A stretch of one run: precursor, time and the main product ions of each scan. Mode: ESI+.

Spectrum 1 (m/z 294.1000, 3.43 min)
160.0710 ... 1000, 161.0464 ... 594, 132.0857 ... 188, 248.1458 ... 95, 133.0875 ... 79, 247.1414 ... 59

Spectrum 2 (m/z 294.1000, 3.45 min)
160.0540 ... 1000, 161.0397 ... 754, 132.0638 ... 175, 248.1107 ... 120, 133.0913 ... 100, 247.1315 ... 62

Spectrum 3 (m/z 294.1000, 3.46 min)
160.1001 ... 1000, 161.0585 ... 739, 132.0789 ... 169, 248.1157 ... 120, 133.1041 ... 88, 247.1003 ... 63

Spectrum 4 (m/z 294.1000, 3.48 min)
160.0607 ... 1000, 161.0346 ... 556, 132.0681 ... 171, 248.1317 ... 84, 133.0697 ... 70, 247.1299 ... 68

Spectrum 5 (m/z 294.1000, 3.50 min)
160.0750 ... 1000, 161.0650 ... 688, 132.0799 ... 160, 248.1304 ... 95, 133.0810 ... 93, 247.1858 ... 76

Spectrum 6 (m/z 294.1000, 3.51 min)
160.0848 ... 1000, 161.0398 ... 709, 132.0735 ... 161, 133.0769 ... 110, 248.1059 ... 109, 247.1558 ... 58

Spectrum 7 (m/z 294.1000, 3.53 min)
160.0607 ... 1000, 161.0439 ... 687, 132.0612 ... 178, 248.1172 ... 105, 133.0842 ... 89, 247.1343 ... 74

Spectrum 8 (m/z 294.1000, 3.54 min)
160.0744 ... 1000, 161.0492 ... 793, 132.0990 ... 184, 248.1082 ... 110, 133.1200 ... 97, 247.1139 ... 75

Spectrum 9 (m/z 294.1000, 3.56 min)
160.0542 ... 1000, 161.0425 ... 730, 132.0679 ... 167, 248.1087 ... 110, 133.0716 ... 93, 247.1410 ... 63

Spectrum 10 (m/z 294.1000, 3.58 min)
160.0635 ... 1000, 161.0498 ... 771, 132.0806 ... 173, 248.1442 ... 113, 133.0850 ... 102, 247.1008 ... 57

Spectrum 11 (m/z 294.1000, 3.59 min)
160.1293 ... 1000, 161.0825 ... 762, 132.1015 ... 180, 248.1434 ... 134, 133.0970 ... 99, 247.1269 ... 66

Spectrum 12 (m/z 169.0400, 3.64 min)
141.0842 ... 1000, 152.0378 ... 290, 151.1087 ... 118, 126.0498 ... 77, 127.0617 ... 65, 125.1579 ... 30, 137.1211 ... 28, 109.1141 ... 22

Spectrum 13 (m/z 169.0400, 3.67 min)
141.0130 ... 1000, 152.0194 ... 360, 151.1006 ... 144, 126.0948 ... 81, 127.1006 ... 63, 136.9928 ... 39, 109.1137 ... 33, 125.0903 ... 31, 141.9804 ... 28, 99.0840 ... 22

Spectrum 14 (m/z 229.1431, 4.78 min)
211.1401 ... 1000, 147.0690 ... 455, 129.1011 ... 361, 193.1236 ... 125, 142.1254 ... 102, 111.1064 ... 63, 141.0645 ... 41, 101.0868 ... 24

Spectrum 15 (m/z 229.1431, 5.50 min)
211.1635 ... 1000, 147.1056 ... 445, 129.1012 ... 389, 193.1573 ... 129, 142.1034 ... 75, 111.1300 ... 60, 141.1502 ... 27, 101.1411 ... 23, 183.1017 ... 23

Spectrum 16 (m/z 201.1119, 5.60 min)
129.0710 ... 1000, 183.1385 ... 964, 111.0964 ... 292, 147.0916 ... 68, 101.0847 ... 39, 155.0497 ... 24, 165.0554 ... 23, 153.1841 ... 21

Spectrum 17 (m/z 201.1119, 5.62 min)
183.0888 ... 1000, 129.0541 ... 999, 111.0821 ... 272, 147.0583 ... 66, 101.0732 ... 37, 155.0038 ... 28, 165.1065 ... 24, 169.0222 ... 22, 153.0401 ... 22

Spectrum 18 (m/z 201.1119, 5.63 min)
183.0805 ... 1000, 129.0592 ... 995, 111.0746 ... 288, 147.0654 ... 71, 101.1328 ... 39, 155.0998 ... 30, 165.1485 ... 24, 153.1512 ... 22

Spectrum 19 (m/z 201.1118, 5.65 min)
183.0996 ... 1000, 129.0700 ... 968, 111.0943 ... 298, 147.0601 ... 68, 101.0637 ... 38, 155.0692 ... 29, 173.1238 ... 26, 153.0979 ... 23, 169.0492 ... 22, 165.0989 ... 22

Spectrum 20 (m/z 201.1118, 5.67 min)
129.0462 ... 1000, 183.1004 ... 946, 111.0702 ... 302, 147.0555 ... 68, 101.0808 ... 50, 155.0834 ... 29, 153.0918 ... 24, 165.1080 ... 20, 169.0476 ... 20

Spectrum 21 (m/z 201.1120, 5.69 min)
183.0902 ... 1000, 129.0532 ... 991, 111.0837 ... 301, 147.0540 ... 82, 101.1109 ... 41, 165.0653 ... 26, 153.1795 ... 26, 169.0446 ... 24, 173.1940 ... 24, 155.0907 ... 24

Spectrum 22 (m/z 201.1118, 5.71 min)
129.0626 ... 1000, 183.1151 ... 969, 111.0980 ... 309, 147.0930 ... 77, 173.2059 ... 25, 169.0532 ... 24, 153.1812 ... 23, 165.0814 ... 21

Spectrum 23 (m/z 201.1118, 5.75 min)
183.0504 ... 1000, 129.0618 ... 945, 111.1068 ... 279, 147.0620 ... 78, 101.0951 ... 42, 155.0009 ... 24, 153.0703 ... 23

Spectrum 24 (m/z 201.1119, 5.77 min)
183.1612 ... 1000, 129.1045 ... 955, 111.1459 ... 308, 147.1299 ... 70, 101.1378 ... 39, 155.0879 ... 28, 169.0827 ... 22, 165.1350 ... 22, 173.2091 ... 21

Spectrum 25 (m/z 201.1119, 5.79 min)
129.0940 ... 1000, 183.1036 ... 996, 111.1061 ... 293, 147.1612 ... 60, 101.1205 ... 42, 165.1191 ... 27, 155.0717 ... 23, 168.9934 ... 22

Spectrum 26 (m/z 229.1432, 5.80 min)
211.1314 ... 1000, 147.0255 ... 382, 129.1014 ... 373, 193.0941 ... 103, 111.1461 ... 69, 142.0684 ... 68, 83.1096 ... 44, 141.0992 ... 42, 101.0720 ... 29

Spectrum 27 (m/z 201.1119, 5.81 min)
129.1146 ... 1000, 183.0989 ... 953, 111.1309 ... 309, 147.1272 ... 68, 101.1260 ... 43, 155.1140 ... 30, 165.1371 ... 28, 173.1831 ... 21, 169.0747 ... 21

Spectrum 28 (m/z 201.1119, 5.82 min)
183.1277 ... 1000, 129.0775 ... 924, 111.0958 ... 285, 147.0457 ... 62, 101.1014 ... 39, 153.1486 ... 24, 155.0197 ... 23, 173.1210 ... 21, 165.1528 ... 20

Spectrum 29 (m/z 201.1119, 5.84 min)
183.1375 ... 1000, 129.0894 ... 986, 111.1262 ... 321, 147.0784 ... 70, 155.0996 ... 28, 169.0702 ... 22

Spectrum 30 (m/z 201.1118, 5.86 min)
129.0618 ... 1000, 183.0868 ... 989, 111.1020 ... 286, 147.1137 ... 77, 101.0831 ... 30, 173.0654 ... 29, 155.0940 ... 26, 165.1061 ... 24, 153.0593 ... 21

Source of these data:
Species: Homo sapiens
Acquired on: LTQ Orbitrap Velos (Thermo Scientific)
Material: maternal plasma
Study: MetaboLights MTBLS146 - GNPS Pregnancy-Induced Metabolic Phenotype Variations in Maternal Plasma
